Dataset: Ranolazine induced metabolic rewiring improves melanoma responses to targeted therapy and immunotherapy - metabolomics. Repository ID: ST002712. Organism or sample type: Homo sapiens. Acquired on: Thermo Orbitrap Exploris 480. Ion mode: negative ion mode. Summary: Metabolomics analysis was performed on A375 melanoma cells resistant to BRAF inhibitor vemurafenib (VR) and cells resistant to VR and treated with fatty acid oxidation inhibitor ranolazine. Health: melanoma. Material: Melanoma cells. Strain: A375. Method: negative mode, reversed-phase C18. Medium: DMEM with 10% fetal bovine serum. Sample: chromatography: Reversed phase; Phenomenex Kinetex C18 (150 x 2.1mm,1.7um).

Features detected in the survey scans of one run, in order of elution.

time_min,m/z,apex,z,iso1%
0.55,227.401,2.9e5,-,-
0.55,252.486,2.7e5,-,-
0.55,121.030,2.7e5,-,-
0.55,268.943,2.2e5,-,-
0.55,211.001,1.9e5,-,-
0.55,175.025,1.9e5,-,-
0.55,103.004,1.7e5,-,-
0.55,248.974,1.4e5,-,-
0.55,285.911,1.2e5,-,-
0.55,290.968,9.7e4,-,-
0.55,353.004,9.4e4,-,-
0.55,600.898,7.1e4,-,-
0.55,511.420,5.4e4,-,-
0.56,288.448,7.9e5,1,6
0.56,388.945,7.4e5,1,12
0.56,89.024,6.5e5,-,-
0.56,268.445,3.1e5,-,-
0.56,360.971,2.1e5,-,-
0.56,304.079,2.0e5,-,-
0.56,306.961,1.9e5,-,-
0.56,183.996,1.8e5,-,-
0.56,256.902,1.5e5,-,-
0.56,115.076,1.4e5,-,-
0.56,360.034,1.1e5,-,-
0.56,246.939,1.1e5,-,-
0.56,498.956,1.0e5,-,-
0.56,193.969,9.2e4,-,-
0.56,308.956,8.7e4,-,-
0.56,256.972,7.3e4,-,-
0.56,307.959,7.0e4,-,-
0.56,452.012,6.0e4,-,-
0.56,289.961,5.9e4,-,-
0.56,308.978,6.3e5,-,-
0.56,305.069,4.2e5,2,26
0.56,401.051,2.5e5,-,-
0.56,352.968,2.3e5,-,-
0.56,490.060,2.0e5,-,-
0.56,171.103,1.9e5,-,-
0.56,742.068,1.8e5,-,-
0.56,273.966,1.4e5,-,-
0.56,578.901,1.4e5,-,-
0.56,473.081,1.3e5,-,-
0.56,628.056,1.2e5,-,-
0.56,232.010,1.1e5,-,-
0.56,543.966,1.1e5,-,-
0.56,206.968,1.0e5,-,-
0.56,251.962,1.0e5,-,-
0.56,717.025,9.9e4,-,-
0.56,668.955,9.5e4,-,-
0.56,232.940,9.1e4,-,-
0.56,531.098,8.3e4,-,-
0.56,202.950,8.2e4,-,-
0.56,587.030,7.9e4,-,-
0.56,396.021,7.6e4,-,-
0.56,298.954,7.5e4,-,-
0.56,530.932,6.6e4,-,-
0.56,241.012,5.9e4,-,-
0.56,248.935,5.7e4,-,-
0.57,268.916,7.2e5,-,-
0.57,370.979,6.2e5,1,12
0.57,368.999,5.4e5,-,-
0.57,192.018,3.4e5,-,-
0.57,377.013,2.7e5,-,-
0.57,176.936,2.1e5,-,-
0.57,336.973,1.5e5,-,-
0.57,264.943,1.5e5,-,-
0.57,338.066,1.5e5,-,-
0.57,229.047,1.3e5,-,-
0.57,693.997,1.3e5,-,-
0.57,421.064,8.5e4,-,-
0.57,656.075,7.3e4,-,-
0.57,269.916,6.8e4,-,-
0.57,196.895,7.0e5,-,-
0.57,275.017,6.9e5,-,-
0.57,75.009,5.3e5,-,-
0.57,427.026,5.2e5,-,-
0.57,354.984,5.1e5,-,-
0.57,67.342,3.6e5,-,-
0.57,266.958,3.2e5,-,-
0.57,522.987,2.9e5,1,28
0.57,289.445,2.7e5,-,-
0.57,399.010,1.7e5,-,-
0.57,577.903,1.6e5,-,-
0.57,497.937,1.6e5,-,-
0.57,422.087,9.7e4,-,-
0.57,437.000,8.9e4,-,-
0.57,609.082,6.4e4,-,-
0.57,380.026,5.9e4,-,-
0.57,264.952,5.6e5,-,-
0.57,115.051,3.4e5,-,-
0.57,174.947,2.9e5,-,-
0.57,484.966,2.8e5,-,-
0.57,318.424,2.6e5,-,-
0.57,101.061,2.0e5,-,-
0.57,317.925,1.6e5,-,-
0.57,611.145,1.6e5,1,42
0.57,602.921,1.3e5,-,-
0.57,178.973,1.2e5,-,-
0.57,176.926,1.0e5,-,-
0.57,516.967,6.9e4,-,-
